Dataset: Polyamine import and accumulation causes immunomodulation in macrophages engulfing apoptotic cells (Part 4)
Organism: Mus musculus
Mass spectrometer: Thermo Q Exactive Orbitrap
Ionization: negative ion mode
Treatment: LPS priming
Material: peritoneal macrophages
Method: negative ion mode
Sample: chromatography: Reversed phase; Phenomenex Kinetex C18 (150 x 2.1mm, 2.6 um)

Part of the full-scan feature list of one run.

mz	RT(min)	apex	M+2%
125.071	4.05	1.8e4	-
153.041	4.05	1.7e4	-
91.026	4.05	1.6e4	-
207.088	4.05	1.5e4	-
200.858	4.05	1.5e4	-
141.091	4.05	1.4e4	-
228.088	4.05	1.4e4	-
158.955	4.05	1.3e4	-
160.953	4.05	1.3e4	-
426.021	4.05	1.3e4	-
157.061	4.05	6.7e4	-
193.072	4.05	4.1e4	-
96.044	4.05	3.0e4	-
106.043	4.05	2.9e4	-
182.056	4.05	2.4e4	-
139.061	4.05	2.3e4	-
137.054	4.05	2.2e4	-
168.077	4.05	1.9e4	-
118.028	4.05	1.5e4	-
196.072	4.05	1.5e4	-
101.982	4.05	1.4e4	-
122.043	4.05	1.3e4	-
112.980	4.05	1.3e4	-
129.066	4.06	1.2e4	-
217.072	4.06	1.2e4	-
108.044	4.06	4.9e4	-
131.060	4.06	1.1e4	-
141.066	4.07	3.5e4	-
147.055	4.07	2.5e4	-
100.932	4.07	2.2e4	-
93.020	4.07	1.6e4	-
181.072	4.07	1.4e4	-
97.028	4.07	1.3e4	-
239.871	4.07	1.2e4	-
125.046	4.07	1.2e4	-
139.050	4.08	1.1e5	-
158.035	4.08	2.0e4	-
155.070	4.08	1.3e4	-
167.056	4.08	2.0e4	-
194.056	4.08	1.7e4	-
151.025	4.08	1.2e4	-
98.034	4.09	7.5e4	-
151.050	4.09	7.2e4	-
161.912	4.09	2.8e4	-
176.045	4.09	2.7e4	-
144.922	4.09	2.5e4	-
108.008	4.09	1.8e4	-
142.974	4.09	1.5e4	-
93.021	4.09	1.4e4	-
170.045	4.09	1.1e4	-
189.041	4.09	1.0e4	-
163.050	4.10	1.3e4	-
338.795	4.10	1.2e4	-
116.932	4.10	9.5e4	-
169.061	4.10	4.4e4	-
117.019	4.10	2.3e4	-
158.955	4.10	1.3e4	-
166.061	4.11	6.3e4	-
94.028	4.11	5.4e4	-
167.045	4.12	1.8e4	-
199.169	4.12	1.1e4	-
106.047	4.12	3.1e4	-
337.796	4.12	1.1e4	-
138.038	4.12	1.1e4	-
183.076	4.12	9.6e3	-
85.039	4.13	2.7e4	-
218.068	4.13	1.2e4	-
149.034	4.13	2.9e4	-
142.061	4.13	1.8e4	-
126.038	4.13	1.6e4	-
154.974	4.13	1.3e4	-
142.086	4.13	1.2e4	-
204.088	4.13	9.6e3	-
232.978	4.14	2.8e4	-
124.998	4.14	1.1e4	-
232.924	4.14	9.9e3	-
194.945	4.14	9.2e3	-
70.011	4.14	8.9e3	-
134.888	4.15	1.6e4	-
272.860	4.15	1.4e4	-
165.066	4.15	1.4e4	-
157.024	4.15	1.3e4	-
133.922	4.15	1.1e4	-
135.970	4.15	1.6e4	-
142.981	4.15	1.2e4	-
236.870	4.15	1.1e4	-
88.047	4.15	9.3e3	-
112.022	4.17	1.1e4	-
111.027	4.17	9.0e3	-
242.872	4.17	1.1e4	-
161.011	4.17	9.5e3	-
100.998	4.19	4.1e4	-
80.000	4.19	1.1e4	-
131.000	4.19	9.6e3	-
91.026	4.19	9.0e3	-
239.871	4.19	1.2e4	-
93.033	4.20	9.3e3	-
158.955	4.22	1.2e4	-
103.017	4.22	1.1e4	-
204.903	4.22	1.0e4	-
